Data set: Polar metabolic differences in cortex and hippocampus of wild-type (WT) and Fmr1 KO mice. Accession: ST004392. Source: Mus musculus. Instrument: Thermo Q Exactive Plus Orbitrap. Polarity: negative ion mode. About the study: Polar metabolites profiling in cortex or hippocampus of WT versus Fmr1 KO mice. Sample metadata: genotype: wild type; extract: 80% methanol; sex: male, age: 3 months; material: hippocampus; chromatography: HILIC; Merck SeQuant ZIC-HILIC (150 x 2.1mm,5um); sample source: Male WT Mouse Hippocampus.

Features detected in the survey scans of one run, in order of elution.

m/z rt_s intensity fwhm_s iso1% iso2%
91.029 549 2.9e4 6 - -
143.959 549 2.9e4 10 - -
401.006 549 1.7e5 16 17 -
261.038 549 3.7e4 16 - -
205.960 550 1.2e5 27 - -
132.025 550 8.6e4 6 - -
230.114 550 6.3e4 16 - -
83.024 550 5.7e4 7 - -
164.071 550 4.8e4 10 - -
280.023 550 4.0e4 17 - -
290.088 550 3.7e4 23 - -
186.114 550 3.6e4 23 - -
213.143 550 2.9e4 9 - -
449.070 550 6.1e4 18 - -
606.023 550 5.4e4 16 - -
288.053 550 3.1e4 10 - -
429.059 552 1.0e5 16 16 -
190.017 552 9.6e4 29 - -
478.983 552 6.8e4 14 - -
173.008 552 6.5e4 33 - -
552.994 552 6.4e4 10 - -
107.049 552 5.3e4 40 - -
175.115 552 4.3e4 38 - -
113.060 552 3.9e4 32 - -
565.137 552 3.0e4 14 - -
382.995 552 4.5e4 19 - -
478.048 552 3.5e4 14 - -
140.011 553 2.9e5 4 - -
246.968 553 2.0e5 16 - -
324.945 553 1.4e5 16 - -
344.039 553 1.2e5 19 - -
628.057 553 1.0e5 19 - -
210.028 553 5.5e4 16 - -
398.955 553 5.1e4 7 - -
86.023 553 4.0e4 7 - -
108.019 553 3.9e4 23 - -
548.150 553 3.6e4 16 - -
323.045 553 3.4e4 19 - -
135.044 553 3.2e4 7 - -
599.079 553 3.1e4 13 - -
630.112 553 6.4e4 24 - -
273.051 553 4.9e4 19 - -
428.056 553 4.9e4 13 - -
295.020 553 4.0e4 12 - -
648.068 553 3.6e4 14 - -
444.103 553 3.4e4 13 - -
531.050 553 3.3e4 17 - -
461.047 553 2.9e4 16 - -
137.060 554 3.0e4 30 - -
328.981 555 9.2e4 12 - -
324.011 555 2.9e4 10 - -
280.104 556 1.2e5 16 - -
228.957 556 1.0e5 16 - -
494.030 556 6.2e4 14 - -
177.039 556 6.2e4 16 - -
345.011 556 3.9e4 10 - -
476.075 556 1.2e5 19 - -
460.086 556 5.9e4 19 - -
671.076 556 4.9e4 11 22 -
250.007 556 3.1e4 10 - -
251.003 557 8.5e4 12 - -
295.031 557 4.6e4 9 - -
515.056 557 3.6e4 20 - -
103.039 559 1.2e5 22 - -
74.992 559 1.2e5 36 - -
345.023 559 6.8e4 17 - -
203.067 559 6.5e4 16 - -
153.091 559 5.1e4 52 - -
917.981 559 4.2e4 17 - -
382.550 559 3.8e4 26 37 -
119.034 559 3.3e4 27 - -
436.039 559 3.2e4 9 - -
112.050 560 3.1e5 6 - -
99.007 560 2.1e5 23 - -
233.077 560 1.5e5 15 - -
172.957 560 8.6e4 23 - -
174.033 560 8.2e4 6 - -
171.040 560 6.3e4 16 - -
112.984 560 5.5e4 49 - -
621.085 560 4.2e4 13 26 -
138.019 560 4.0e4 36 - -
182.012 560 3.0e4 17 - -
229.083 561 7.7e4 16 - -
243.027 562 1.3e5 22 - -
154.946 562 5.1e4 20 - -
485.102 562 5.0e4 15 23 -
464.048 562 4.8e4 8 - -
340.997 562 3.9e4 9 - -
199.133 562 3.6e4 26 - -
131.070 562 3.4e4 25 - -
295.966 562 3.2e4 8 - -
123.055 562 3.2e4 10 - -
369.021 562 6.8e4 12 - -
510.041 562 5.9e4 8 - -
258.038 563 1.7e5 17 8 -
303.013 563 1.1e5 8 - -
217.989 563 9.9e4 16 - -
260.089 563 9.1e4 13 10 -
161.993 563 6.5e4 13 - -
257.114 563 4.0e4 13 - -
